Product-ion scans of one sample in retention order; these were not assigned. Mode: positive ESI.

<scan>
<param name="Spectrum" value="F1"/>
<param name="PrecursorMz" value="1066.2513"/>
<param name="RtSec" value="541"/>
<mz_values>903.348 993.416 1011.418 1012.403 1027.466 1028.512 1029.476 1030.465 1045.565 1046.608 1047.474 1048.404</mz_values>
<intensity_values>5 4 12 5 6 5 34 13 16 5 100 42</intensity_values>
</scan>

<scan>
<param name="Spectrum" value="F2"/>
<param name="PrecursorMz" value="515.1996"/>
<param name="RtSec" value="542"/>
<mz_values>191.007 236.091 373.087 374.131 388.035 435.467 448.334 478.279 479.212 480.234 484.134 489.198 492.129 492.706 493.225 494.330 495.350 496.332 497.276 498.163 506.172 507.163</mz_values>
<intensity_values>7 17 7 10 7 6 6 28 14 7 15 11 10 12 17 13 11 100 44 77 27 27</intensity_values>
</scan>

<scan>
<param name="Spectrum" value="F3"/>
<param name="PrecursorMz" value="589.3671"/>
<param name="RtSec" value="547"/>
<mz_values>274.999 313.007 314.035 314.983 315.958 329.024 329.966 497.901 510.995 512.954 527.002 527.988 528.997 538.949 539.941 552.952 553.966 556.981 557.922 570.952 571.939 572.960</mz_values>
<intensity_values>9 11 4 36 5 13 4 6 4 4 33 10 6 11 4 14 7 16 7 100 35 4</intensity_values>
</scan>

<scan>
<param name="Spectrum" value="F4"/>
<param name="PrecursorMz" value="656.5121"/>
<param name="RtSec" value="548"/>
<mz_values>377.093 395.091 396.114 413.146 509.170 510.158 524.118 525.149 570.118 571.106 572.114</mz_values>
<intensity_values>3 100 22 10 53 15 15 4 54 12 4</intensity_values>
</scan>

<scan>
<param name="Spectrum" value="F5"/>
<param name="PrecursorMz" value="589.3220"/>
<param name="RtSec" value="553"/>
<mz_values>274.987 313.046 314.958 315.980 328.997 330.000 497.946 510.918 512.952 514.942 527.040 528.017 528.913 538.943 552.957 553.995 554.978 556.941 558.985 570.962 571.983 573.020</mz_values>
<intensity_values>8 11 46 7 27 5 15 5 4 8 30 11 10 11 18 11 4 20 5 100 36 6</intensity_values>
</scan>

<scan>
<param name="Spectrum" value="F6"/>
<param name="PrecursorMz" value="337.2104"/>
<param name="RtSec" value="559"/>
<mz_values>107.148 121.162 139.016 157.028 163.120 164.115 181.130 182.103 223.080 225.036 301.144 302.144 319.152 320.142</mz_values>
<intensity_values>7 3 7 19 39 3 47 6 6 4 55 14 100 17</intensity_values>
</scan>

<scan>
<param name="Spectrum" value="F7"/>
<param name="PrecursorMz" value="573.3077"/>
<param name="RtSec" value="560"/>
<mz_values>373.029 390.077 391.066 538.956 554.156 554.979 555.977 556.967</mz_values>
<intensity_values>3 6 6 6 8 100 36 16</intensity_values>
</scan>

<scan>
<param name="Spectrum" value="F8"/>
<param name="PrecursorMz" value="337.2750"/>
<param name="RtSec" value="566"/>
<mz_values>107.120 139.068 156.997 163.141 164.127 181.149 182.158 195.015 223.161 249.061 277.160 301.146 302.121 319.142 320.115</mz_values>
<intensity_values>3 8 22 47 7 47 7 5 9 3 3 57 11 100 15</intensity_values>
</scan>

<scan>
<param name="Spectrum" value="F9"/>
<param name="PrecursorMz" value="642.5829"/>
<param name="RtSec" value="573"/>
<mz_values>249.056 363.104 381.120 382.115 399.126 495.198 496.211 510.140 556.124 557.119</mz_values>
<intensity_values>5 7 100 16 8 33 7 13 19 5</intensity_values>
</scan>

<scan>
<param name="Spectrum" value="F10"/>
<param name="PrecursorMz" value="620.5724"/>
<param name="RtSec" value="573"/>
<mz_values>196.108 214.024 232.131 234.154 242.066 260.069 280.077 359.126 361.130 377.158 379.164 380.204 410.102 411.071 444.260 493.172 494.192 521.017 591.741 592.223 593.172 594.276</mz_values>
<intensity_values>6 4 22 7 19 23 4 36 4 13 71 10 39 17 5 39 13 5 4 100 27 4</intensity_values>
</scan>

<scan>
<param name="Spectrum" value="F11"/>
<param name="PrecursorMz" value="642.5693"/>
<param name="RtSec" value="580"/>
<mz_values>249.038 363.051 381.115 382.153 383.143 399.148 495.177 496.175 510.170 511.145 556.124 557.154 614.119</mz_values>
<intensity_values>10 6 100 28 3 12 44 7 16 4 24 5 5</intensity_values>
</scan>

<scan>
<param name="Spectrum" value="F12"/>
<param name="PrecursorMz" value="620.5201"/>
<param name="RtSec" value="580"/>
<mz_values>201.152 242.128 359.111 379.132 401.201 402.184 410.146 423.175 493.172 529.092 530.149 551.172 569.190 584.206 592.276 593.210 601.195 602.169 603.184</mz_values>
<intensity_values>7 4 6 12 7 4 5 8 8 13 9 6 4 4 12 5 100 58 16</intensity_values>
</scan>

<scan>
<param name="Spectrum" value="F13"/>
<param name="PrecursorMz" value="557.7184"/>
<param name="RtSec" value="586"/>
<mz_values>279.153 309.213 383.328 387.386 401.352 407.292 409.324 415.227 419.337 423.370 427.364 429.379 433.391 437.303 445.286 473.356 474.312 503.394 521.373 522.366 539.393 540.371</mz_values>
<intensity_values>11 8 8 8 16 8 17 13 10 9 11 12 16 15 10 10 9 15 83 33 100 28</intensity_values>
</scan>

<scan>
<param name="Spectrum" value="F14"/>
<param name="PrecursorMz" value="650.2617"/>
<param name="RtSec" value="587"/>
<mz_values>283.050 322.083 323.065 335.114 336.124 351.178 353.090 354.160 355.017 471.990 473.007 500.043 501.100 517.918 521.178 539.195 630.299 631.064 631.295 632.048 633.151 634.421</mz_values>
<intensity_values>9 50 16 46 13 11 100 17 17 83 13 64 28 12 13 10 36 31 12 12 19 8</intensity_values>
</scan>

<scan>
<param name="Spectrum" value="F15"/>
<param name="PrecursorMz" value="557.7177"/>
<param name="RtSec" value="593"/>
<mz_values>229.056 245.030 313.008 415.200 471.021 473.017 481.032 489.002 490.177 496.102 512.228 513.103 515.088 516.968 521.336 527.012 538.116 539.090 539.463 540.341 541.054 541.385</mz_values>
<intensity_values>43 44 100 24 31 20 21 20 42 26 26 22 76 32 30 36 79 86 22 94 98 27</intensity_values>
</scan>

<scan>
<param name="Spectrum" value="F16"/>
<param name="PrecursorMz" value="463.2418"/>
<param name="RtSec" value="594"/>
<mz_values>238.029 239.040 305.047 375.288 376.311 420.141 439.768 440.066 440.274 441.058 441.248 441.446 443.156 445.198 458.384 458.652 458.937 459.338 460.092 460.673 460.967 461.228</mz_values>
<intensity_values>100 19 18 7 7 27 7 27 7 17 7 12 7 9 11 8 14 19 30 22 11 20</intensity_values>
</scan>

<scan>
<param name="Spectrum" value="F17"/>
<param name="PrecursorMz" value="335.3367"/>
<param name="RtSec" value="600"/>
<mz_values>107.116 155.005 163.161 164.141 181.143 182.127 223.063 247.059 289.167 299.124 300.090 317.135 318.167</mz_values>
<intensity_values>5 16 50 9 42 5 8 4 4 49 8 100 15</intensity_values>
</scan>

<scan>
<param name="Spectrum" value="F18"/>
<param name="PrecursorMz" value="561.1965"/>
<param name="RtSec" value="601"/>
<mz_values>266.995 271.003 287.062 294.953 296.048 313.037 314.046 327.053 340.990 342.004 343.077 472.987 514.998 524.966 526.080 526.934 527.985 528.893 542.112 542.955 543.941 544.279</mz_values>
<intensity_values>4 6 4 5 4 19 8 9 100 20 4 5 7 9 4 3 16 3 4 99 29 6</intensity_values>
</scan>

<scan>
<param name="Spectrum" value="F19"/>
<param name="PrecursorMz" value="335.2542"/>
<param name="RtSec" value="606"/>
<mz_values>107.117 121.070 137.019 154.979 163.127 164.123 181.104 182.147 223.142 247.060 257.130 299.102 300.125 317.118 318.115</mz_values>
<intensity_values>7 5 5 22 56 5 38 4 7 5 3 43 13 100 20</intensity_values>
</scan>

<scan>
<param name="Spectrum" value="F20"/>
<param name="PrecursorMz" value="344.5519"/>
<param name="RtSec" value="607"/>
<mz_values>102.104 120.128 163.052 193.978 203.866 240.175 253.053 271.959 283.065 288.272 297.141 300.335 301.315 309.146 315.159 317.333 322.272 325.237 326.030 327.053 332.983 334.051</mz_values>
<intensity_values>94 100 31 22 8 63 13 16 15 9 12 78 55 23 9 16 12 43 18 23 9 17</intensity_values>
</scan>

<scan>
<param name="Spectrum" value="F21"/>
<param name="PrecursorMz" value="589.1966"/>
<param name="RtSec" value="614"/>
<mz_values>312.981 314.017 527.018 528.032 529.014 545.023 552.980 554.000 554.970 570.975 571.953 573.022</mz_values>
<intensity_values>12 4 30 15 6 4 18 9 11 100 32 7</intensity_values>
</scan>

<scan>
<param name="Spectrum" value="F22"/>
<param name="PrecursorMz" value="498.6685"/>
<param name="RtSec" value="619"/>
<mz_values>236.111 480.347 481.326 482.316</mz_values>
<intensity_values>11 100 33 5</intensity_values>
</scan>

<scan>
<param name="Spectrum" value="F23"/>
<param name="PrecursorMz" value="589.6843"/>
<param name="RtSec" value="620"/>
<mz_values>313.013 314.017 496.983 527.000 527.973 529.001 544.997 547.043 552.971 553.966 555.000 570.961 571.949 572.981</mz_values>
<intensity_values>9 4 17 25 12 6 4 4 15 7 43 100 33 24</intensity_values>
</scan>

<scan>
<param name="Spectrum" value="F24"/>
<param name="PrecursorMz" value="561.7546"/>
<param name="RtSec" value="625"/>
<mz_values>293.220 307.263 319.241 405.373 413.324 414.449 417.384 419.399 421.289 431.312 432.426 433.424 435.320 445.434 449.354 450.391 463.414 525.429 526.435 543.396 544.370 545.355</mz_values>
<intensity_values>11 14 15 15 19 11 19 21 15 54 15 27 18 40 52 14 19 100 43 84 46 11</intensity_values>
</scan>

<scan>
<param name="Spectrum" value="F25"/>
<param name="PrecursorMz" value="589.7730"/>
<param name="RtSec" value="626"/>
<mz_values>313.011 314.956 496.982 510.987 526.969 528.064 528.961 544.943 545.984 546.939 552.956 554.009 554.999 555.903 559.401 570.974 571.938 572.037 572.977 573.909</mz_values>
<intensity_values>10 3 7 5 34 9 8 4 4 4 14 13 44 4 4 100 30 5 32 5</intensity_values>
</scan>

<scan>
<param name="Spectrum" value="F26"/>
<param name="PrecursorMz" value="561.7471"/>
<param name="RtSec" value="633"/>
<mz_values>319.245 399.293 405.375 413.318 417.226 431.337 432.321 433.290 445.411 449.293 463.315 507.348 514.117 525.414 526.359 527.323 542.231 543.049 543.442 544.084 544.363 545.233</mz_values>
<intensity_values>16 26 16 20 16 58 16 26 35 32 15 16 29 100 31 26 25 43 99 31 65 65</intensity_values>
</scan>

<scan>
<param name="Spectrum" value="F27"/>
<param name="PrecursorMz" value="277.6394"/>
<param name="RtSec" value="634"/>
<mz_values>105.089 107.089 119.144 121.103 133.128 135.096 147.190 149.119 157.058 161.120 163.093 167.074 171.071 175.154 179.182 207.118 217.134 221.127 231.153 241.100 259.167 260.134</mz_values>
<intensity_values>27 22 23 46 39 58 36 75 27 90 29 34 40 75 33 27 39 51 45 41 100 31</intensity_values>
</scan>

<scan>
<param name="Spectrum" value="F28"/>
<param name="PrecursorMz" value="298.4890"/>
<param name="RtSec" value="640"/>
<mz_values>129.079 176.147 179.983 191.084 263.084 268.269 278.142 279.189 280.122 280.873 281.305</mz_values>
<intensity_values>6 5 21 5 3 3 5 100 57 4 4</intensity_values>
</scan>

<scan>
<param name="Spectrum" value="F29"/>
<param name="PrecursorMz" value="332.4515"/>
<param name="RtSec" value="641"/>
<mz_values>164.115 215.272 227.021 228.898 232.995 240.279 241.253 249.908 254.182 271.136 276.044 285.075 303.366 312.198 313.220 313.920 315.223 320.081 330.334</mz_values>
<intensity_values>3 3 4 4 8 100 32 4 4 8 4 3 4 4 32 10 8 7 6</intensity_values>
</scan>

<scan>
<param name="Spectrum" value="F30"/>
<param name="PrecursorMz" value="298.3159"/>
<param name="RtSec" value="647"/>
<mz_values>243.152 261.191 279.174 280.165</mz_values>
<intensity_values>7 14 100 23</intensity_values>
</scan>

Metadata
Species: Fungi
MS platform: amaZon X
Preparation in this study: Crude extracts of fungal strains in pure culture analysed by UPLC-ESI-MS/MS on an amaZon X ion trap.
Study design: Crude extracts of many fungal strains isolated from plant root endosphere were profiled by UPLC-ESI-MS/MS for chemotaxonomy. Each run is a different strain in pure culture.
Method: UPLC-ESI-MS/MS, amaZon X
Material: crude extract of pure fungal culture
Setting: root endosphere isolate
Data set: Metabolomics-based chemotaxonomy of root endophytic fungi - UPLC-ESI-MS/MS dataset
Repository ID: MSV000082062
